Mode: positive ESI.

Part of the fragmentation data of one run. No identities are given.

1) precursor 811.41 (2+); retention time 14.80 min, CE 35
#mz	I(rel)
666.08	14
679.79	13
680.47	51
722.80	16
727.84	6
736.68	100
737.57	27
787.95	8
788.59	19
793.14	9
793.93	6
1065.47	7
1066.48	7
1164.57	12
1165.52	18
1166.49	4
1221.55	5
1222.57	7

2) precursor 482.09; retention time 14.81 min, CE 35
#mz	I(rel)
253.17	14
259.14	20
264.85	30
296.99	20
319.79	48
344.31	18
350.07	56
354.01	28
367.32	27
382.15	25
384.91	17
402.22	50
407.20	32
433.74	15
463.70	100
464.43	26
465.43	71
473.51	15

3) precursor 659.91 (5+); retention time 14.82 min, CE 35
#mz	I(rel)
391.23	50
490.26	61
625.94	46
642.05	28
645.43	52
646.59	33
649.07	60
693.21	39
697.56	100
702.13	27
726.91	75
752.18	78
776.54	38
810.47	33
834.25	34
840.28	86
930.04	46
935.77	53

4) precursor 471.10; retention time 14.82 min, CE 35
#mz	I(rel)
147.08	2
158.09	3
162.04	2
179.14	10
199.15	3
233.10	3
256.13	4
267.10	10
272.28	3
274.05	5
278.11	4
308.13	30
309.19	5
325.17	8
332.23	2
342.06	100
396.14	78
453.11	28

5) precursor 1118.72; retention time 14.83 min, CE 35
#mz	I(rel)
775.24	29
882.18	71
886.15	100
968.55	44

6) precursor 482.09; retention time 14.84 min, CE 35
#mz	I(rel)
239.13	8
259.54	12
283.00	16
309.47	10
317.11	19
320.02	42
351.81	11
353.08	6
383.97	5
384.94	100
405.26	7
435.86	6
437.14	10
444.71	13
463.22	15
464.51	54
465.29	17
467.08	6

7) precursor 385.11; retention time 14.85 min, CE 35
#mz	I(rel)
146.08	9
223.07	100
331.07	2
352.11	4
367.04	7

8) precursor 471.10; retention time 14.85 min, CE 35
#mz	I(rel)
147.17	2
162.11	5
179.12	10
199.16	5
256.02	3
267.08	11
272.13	2
274.09	5
278.20	6
308.14	25
309.19	5
324.93	9
342.11	100
396.08	70
407.19	2
453.13	23

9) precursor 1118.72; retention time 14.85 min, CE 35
#mz	I(rel)
487.44	100

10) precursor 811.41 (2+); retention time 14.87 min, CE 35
#mz	I(rel)
666.24	15
666.88	5
680.16	50
680.95	11
723.08	15
736.36	31
737.03	100
788.21	15
788.98	7
793.60	6
801.85	4
1065.55	5
1066.55	7
1164.52	11
1165.55	14
1166.53	4
1221.79	6
1222.67	7

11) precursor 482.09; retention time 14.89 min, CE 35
#mz	I(rel)
232.25	4
243.92	6
257.22	4
271.63	4
277.02	4
308.22	4
320.04	8
324.28	11
335.20	4
365.93	8
369.85	5
384.97	100
427.20	13
441.29	4
443.91	8
463.22	7
464.50	47
465.16	20

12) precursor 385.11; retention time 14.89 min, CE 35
#mz	I(rel)
146.11	10
223.05	100
352.10	4
367.10	6
